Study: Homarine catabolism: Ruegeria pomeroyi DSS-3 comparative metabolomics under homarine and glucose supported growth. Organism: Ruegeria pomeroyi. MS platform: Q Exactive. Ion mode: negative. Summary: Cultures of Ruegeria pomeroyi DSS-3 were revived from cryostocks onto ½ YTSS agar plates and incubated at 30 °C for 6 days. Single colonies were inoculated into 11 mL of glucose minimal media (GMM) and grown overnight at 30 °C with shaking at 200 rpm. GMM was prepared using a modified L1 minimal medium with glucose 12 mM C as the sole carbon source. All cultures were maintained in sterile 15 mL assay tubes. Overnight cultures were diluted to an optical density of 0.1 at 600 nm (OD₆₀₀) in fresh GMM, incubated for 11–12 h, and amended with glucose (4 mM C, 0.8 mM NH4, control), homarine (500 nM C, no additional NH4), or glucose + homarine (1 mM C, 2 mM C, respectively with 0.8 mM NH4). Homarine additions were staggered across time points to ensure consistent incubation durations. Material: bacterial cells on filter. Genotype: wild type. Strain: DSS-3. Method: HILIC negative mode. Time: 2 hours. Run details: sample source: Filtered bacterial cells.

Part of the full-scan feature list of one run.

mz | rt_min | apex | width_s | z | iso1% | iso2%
108.0191 | 21.55 | 3.0e5 | 22 | - | - | -
115.0501 | 21.55 | 7.2e4 | 5 | - | - | -
115.0137 | 21.55 | 7.2e4 | 18 | - | - | -
156.0558 | 21.55 | 6.7e4 | 71 | - | - | -
199.0619 | 21.55 | 6.1e4 | 56 | - | - | -
162.0300 | 21.55 | 5.6e4 | 14 | - | - | -
243.0999 | 21.55 | 5.6e4 | 26 | - | - | -
156.0406 | 21.55 | 5.2e4 | 43 | - | - | -
83.0319 | 21.55 | 4.9e4 | 13 | - | - | -
211.0733 | 21.55 | 4.8e4 | 33 | - | - | -
99.0552 | 21.55 | 4.7e4 | 23 | - | - | -
108.0443 | 21.55 | 4.7e4 | 17 | - | - | -
121.0589 | 21.55 | 4.7e4 | 18 | - | - | -
119.0351 | 21.55 | 4.4e4 | 16 | - | - | -
135.0383 | 21.55 | 3.8e4 | 17 | - | - | -
248.9730 | 21.55 | 3.7e4 | 8 | - | - | -
116.9584 | 21.57 | 4.7e4 | 5 | - | - | -
230.1044 | 21.58 | 5.8e4 | 42 | - | - | -
95.0602 | 21.58 | 4.9e4 | 10 | - | - | -
123.0300 | 21.58 | 4.3e4 | 46 | - | - | -
188.9387 | 21.58 | 4.3e4 | 16 | - | - | -
203.0933 | 21.60 | 6.1e4 | 81 | - | - | -
203.0568 | 21.60 | 5.0e4 | 62 | - | - | -
199.1698 | 21.60 | 4.9e4 | 34 | - | - | -
143.0703 | 21.60 | 4.6e4 | 10 | - | - | -
255.1000 | 21.60 | 3.9e4 | 7 | - | - | -
168.0770 | 21.61 | 4.7e4 | 7 | - | - | -
141.0659 | 21.61 | 4.2e4 | 33 | - | - | -
61.0266 | 21.65 | 4.6e4 | 12 | - | - | -
82.9597 | 21.68 | 3.5e4 | 10 | - | - | -
144.9744 | 21.71 | 5.8e4 | 37 | - | - | -
116.9584 | 21.72 | 4.4e4 | 8 | - | - | -
207.0884 | 21.74 | 3.9e4 | 10 | - | - | -
97.0031 | 21.77 | 5.0e4 | 45 | - | - | -
61.0167 | 21.79 | 9.3e4 | 15 | - | - | -
61.0260 | 21.79 | 5.4e4 | 14 | - | - | -
188.9536 | 21.79 | 5.2e4 | 19 | - | - | -
122.0236 | 21.79 | 3.6e4 | 22 | - | - | -
61.0009 | 21.80 | 2.6e5 | 23 | - | - | -
118.0078 | 21.80 | 4.0e4 | 10 | - | - | -
167.0566 | 21.80 | 3.8e4 | 10 | - | - | -
228.0696 | 21.80 | 3.4e4 | 28 | - | - | -
61.0086 | 21.82 | 7.5e4 | 32 | - | - | -
171.1382 | 21.82 | 6.9e4 | 7 | - | - | -
220.0836 | 21.82 | 5.2e4 | 21 | - | - | -
115.0289 | 21.82 | 4.8e4 | 13 | - | - | -
219.0884 | 21.82 | 4.4e4 | 30 | - | - | -
143.0352 | 21.82 | 4.3e4 | 6 | - | - | -
280.9048 | 21.82 | 4.0e4 | 21 | - | - | -
61.0095 | 21.82 | 4.0e4 | 6 | - | - | -
117.0198 | 21.82 | 3.7e4 | 5 | - | - | -
115.0056 | 21.84 | 4.1e4 | 18 | - | - | -
169.0511 | 21.84 | 3.7e4 | 21 | - | - | -
100.9844 | 21.85 | 1.8e5 | 110 | - | - | -
61.0358 | 21.85 | 9.3e4 | 9 | - | - | -
96.0191 | 21.85 | 3.5e4 | 23 | - | - | -
185.0462 | 21.87 | 3.8e4 | 14 | - | - | -
214.0813 | 21.88 | 1.2e5 | 21 | - | - | -
71.0125 | 21.88 | 4.4e4 | 14 | - | - | -
79.0289 | 21.88 | 3.9e4 | 18 | - | - | -
243.0997 | 21.90 | 4.2e4 | 26 | - | - | -
214.9331 | 21.91 | 3.8e4 | 21 | - | - | -
61.0358 | 21.93 | 9.3e4 | 11 | - | - | -
176.0821 | 21.93 | 5.5e4 | 47 | - | - | -
284.2676 | 21.93 | 3.7e4 | 10 | - | - | -
96.0442 | 21.93 | 3.7e4 | 8 | - | - | -
94.0034 | 21.95 | 1.3e5 | 35 | - | - | -
85.0031 | 21.95 | 4.8e4 | 21 | - | - | -
78.9578 | 21.95 | 4.7e4 | 38 | - | - | -
137.0539 | 21.95 | 4.7e4 | 39 | - | - | -
218.0679 | 21.95 | 4.4e4 | 27 | - | - | -
83.0319 | 21.95 | 3.4e4 | 9 | - | - | -
165.0407 | 21.96 | 6.0e4 | 16 | - | - | -
94.0398 | 21.96 | 5.3e4 | 15 | - | - | -
142.0612 | 21.96 | 4.6e4 | 10 | - | - | -
143.0353 | 21.96 | 4.4e4 | 7 | - | - | -
248.9732 | 21.96 | 4.2e4 | 21 | - | - | -
103.0388 | 21.96 | 3.8e4 | 13 | - | - | -
101.0596 | 21.98 | 1.4e5 | 110 | - | - | -
228.9315 | 21.98 | 4.5e4 | 10 | - | - | -
61.0084 | 21.98 | 4.0e4 | 4 | - | - | -
116.9584 | 21.99 | 3.8e4 | 5 | - | - | -
250.9476 | 22.01 | 5.0e4 | 30 | - | - | -
61.0168 | 22.03 | 1.4e5 | 14 | - | - | -
200.0936 | 22.03 | 7.2e4 | 42 | - | - | -
176.0570 | 22.03 | 6.6e4 | 29 | - | - | -
207.0883 | 22.03 | 4.9e4 | 10 | - | - | -
237.1244 | 22.03 | 4.9e4 | 10 | - | - | -
122.0712 | 22.03 | 4.8e4 | 21 | - | - | -
229.0840 | 22.03 | 4.6e4 | 11 | - | - | -
180.0408 | 22.03 | 4.4e4 | 32 | - | - | -
61.0258 | 22.04 | 6.0e4 | 6 | - | - | -
139.0139 | 22.04 | 3.8e4 | 18 | - | - | -
182.0563 | 22.06 | 5.1e4 | 21 | - | - | -
125.0709 | 22.06 | 4.4e4 | 40 | - | - | -
102.0185 | 22.06 | 3.9e4 | 10 | - | - | -
143.0452 | 22.06 | 3.6e4 | 7 | - | - | -
95.0602 | 22.07 | 5.5e4 | 21 | - | - | -
188.9536 | 22.07 | 5.2e4 | 9 | - | - | -
162.0300 | 22.07 | 5.1e4 | 29 | - | - | -
173.9566 | 22.07 | 5.1e4 | 72 | - | - | -
132.9832 | 22.07 | 4.9e4 | 83 | - | - | -
213.0876 | 22.07 | 4.8e4 | 26 | - | - | -
164.0650 | 22.07 | 4.4e4 | 10 | - | - | -
219.0883 | 22.07 | 4.2e4 | 13 | - | - | -
218.1041 | 22.07 | 3.5e4 | 7 | - | - | -
115.0753 | 22.09 | 1.9e5 | 53 | - | - | -
162.9592 | 22.09 | 1.0e5 | 93 | - | - | -
157.0112 | 22.09 | 5.6e4 | 113 | - | - | -
147.0554 | 22.09 | 4.6e4 | 14 | - | - | -
115.0501 | 22.09 | 4.5e4 | 30 | - | - | -
123.9444 | 22.09 | 4.3e4 | 43 | - | - | -
226.8104 | 22.09 | 4.3e4 | 32 | - | - | -
181.0724 | 22.09 | 4.0e4 | 25 | - | - | -
123.0382 | 22.09 | 3.8e4 | 8 | - | - | -
204.9125 | 22.09 | 3.8e4 | 12 | - | - | -
61.0268 | 22.11 | 4.5e4 | 5 | - | - | -
196.0622 | 22.11 | 4.4e4 | 50 | - | - | -
115.0025 | 22.11 | 4.1e4 | 21 | - | - | -
107.0370 | 22.14 | 5.3e4 | 11 | - | - | -
185.0461 | 22.14 | 3.7e4 | 19 | - | - | -
125.0709 | 22.18 | 3.4e4 | 15 | - | - | -
229.0842 | 22.20 | 4.6e4 | 9 | - | - | -
61.0267 | 22.20 | 4.1e4 | 10 | - | - | -
194.9394 | 22.20 | 3.9e4 | 10 | - | - | -
174.9538 | 22.20 | 3.4e4 | 15 | - | - | -
199.0732 | 22.23 | 4.3e4 | 11 | - | - | -
219.0883 | 22.25 | 4.4e4 | 6 | - | - | -
147.0190 | 22.25 | 4.1e4 | 11 | - | - | -
75.9933 | 22.26 | 6.4e4 | 159 | - | - | -
71.0126 | 22.26 | 4.0e4 | 8 | - | - | -
255.1000 | 22.26 | 3.7e4 | 5 | - | - | -
127.0138 | 22.30 | 4.6e4 | 26 | - | - | -
284.2677 | 22.31 | 4.6e4 | 19 | - | - | -
122.9664 | 22.33 | 8.1e4 | 32 | - | - | -
226.0732 | 22.33 | 4.7e4 | 27 | - | - | -
298.9135 | 22.34 | 4.4e4 | 45 | - | - | -
230.1045 | 22.34 | 4.4e4 | 21 | - | - | -
108.0444 | 22.34 | 4.0e4 | 26 | - | - | -
144.9745 | 22.36 | 5.6e4 | 46 | - | - | -
188.9387 | 22.36 | 4.9e4 | 40 | - | - | -
147.0553 | 22.36 | 4.1e4 | 16 | - | - | -
61.0076 | 22.38 | 4.5e4 | 16 | - | - | -
180.0408 | 22.39 | 4.5e4 | 32 | - | - | -
237.1242 | 22.39 | 4.4e4 | 32 | - | - | -
165.0408 | 22.41 | 5.7e4 | 20 | - | - | -
107.0369 | 22.41 | 4.9e4 | 8 | - | - | -
115.0057 | 22.41 | 4.0e4 | 46 | - | - | -
237.0893 | 22.41 | 3.5e4 | 18 | - | - | -
158.0351 | 22.42 | 4.3e4 | 33 | - | - | -
229.0841 | 22.42 | 3.6e4 | 28 | - | - | -
122.0236 | 22.44 | 4.1e4 | 17 | - | - | -
123.9451 | 22.44 | 3.7e4 | 14 | - | - | -
180.0771 | 22.46 | 6.1e4 | 54 | - | - | -
156.0406 | 22.46 | 5.1e4 | 49 | - | - | -
168.0770 | 22.46 | 5.0e4 | 9 | - | - | -
190.0617 | 22.46 | 4.3e4 | 22 | - | - | -
153.0660 | 22.46 | 4.2e4 | 5 | - | - | -
71.0126 | 22.46 | 3.8e4 | 10 | - | - | -
243.1001 | 22.46 | 3.8e4 | 11 | - | - | -
178.0727 | 22.46 | 3.5e4 | 9 | - | - | -
117.0198 | 22.46 | 3.4e4 | 8 | - | - | -
79.0289 | 22.47 | 5.7e4 | 8 | - | - | -
93.0446 | 22.47 | 4.5e4 | 22 | - | - | -
123.0301 | 22.47 | 4.1e4 | 22 | - | - | -
96.0190 | 22.47 | 3.6e4 | 11 | - | - | -
228.9315 | 22.47 | 3.5e4 | 6 | - | - | -
61.0167 | 22.50 | 1.3e5 | 4 | - | - | -
61.0043 | 22.52 | 4.9e4 | 11 | - | - | -
283.6291 | 22.52 | 3.4e4 | 10 | - | - | -
95.9789 | 22.53 | 2.2e5 | 288 | - | - | -
154.9464 | 22.55 | 1.5e5 | 107 | - | - | -
166.9566 | 22.55 | 8.3e4 | 15 | - | - | -
226.8132 | 22.57 | 4.5e4 | 30 | - | - | -
256.8903 | 22.57 | 3.5e4 | 5 | - | - | -
228.9316 | 22.61 | 4.2e4 | 6 | - | - | -
118.9409 | 22.63 | 5.1e4 | 30 | - | - | -
171.1382 | 22.63 | 4.7e4 | 45 | - | - | -
123.9009 | 22.63 | 4.5e4 | 34 | - | - | -
61.0168 | 22.65 | 1.4e5 | 7 | - | - | -
132.0193 | 22.65 | 5.9e4 | 30 | - | - | -
61.0087 | 22.65 | 5.7e4 | 26 | - | - | -
71.0125 | 22.66 | 5.6e4 | 7 | - | - | -
220.0836 | 22.66 | 5.4e4 | 17 | - | - | -
125.0710 | 22.66 | 4.4e4 | 14 | - | - | -
127.0137 | 22.66 | 4.1e4 | 11 | - | - | -
241.0842 | 22.66 | 3.6e4 | 6 | - | - | -
214.0801 | 22.71 | 8.3e4 | 23 | - | - | -
176.0570 | 22.72 | 6.5e4 | 20 | - | - | -
96.0442 | 22.72 | 5.3e4 | 7 | - | - | -
147.0554 | 22.72 | 5.1e4 | 14 | - | - | -
158.0715 | 22.72 | 4.8e4 | 11 | - | - | -
164.0651 | 22.72 | 4.7e4 | 12 | - | - | -
192.0771 | 22.72 | 4.0e4 | 10 | - | - | -
122.0712 | 22.72 | 3.8e4 | 16 | - | - | -
215.0684 | 22.72 | 3.5e4 | 14 | - | - | -
74.9925 | 22.74 | 3.3e5 | 60 | - | - | -
96.9589 | 22.74 | 2.4e5 | 52 | - | - | -
115.0290 | 22.74 | 5.1e4 | 25 | - | - | -
153.0661 | 22.74 | 3.7e4 | 15 | - | - | -
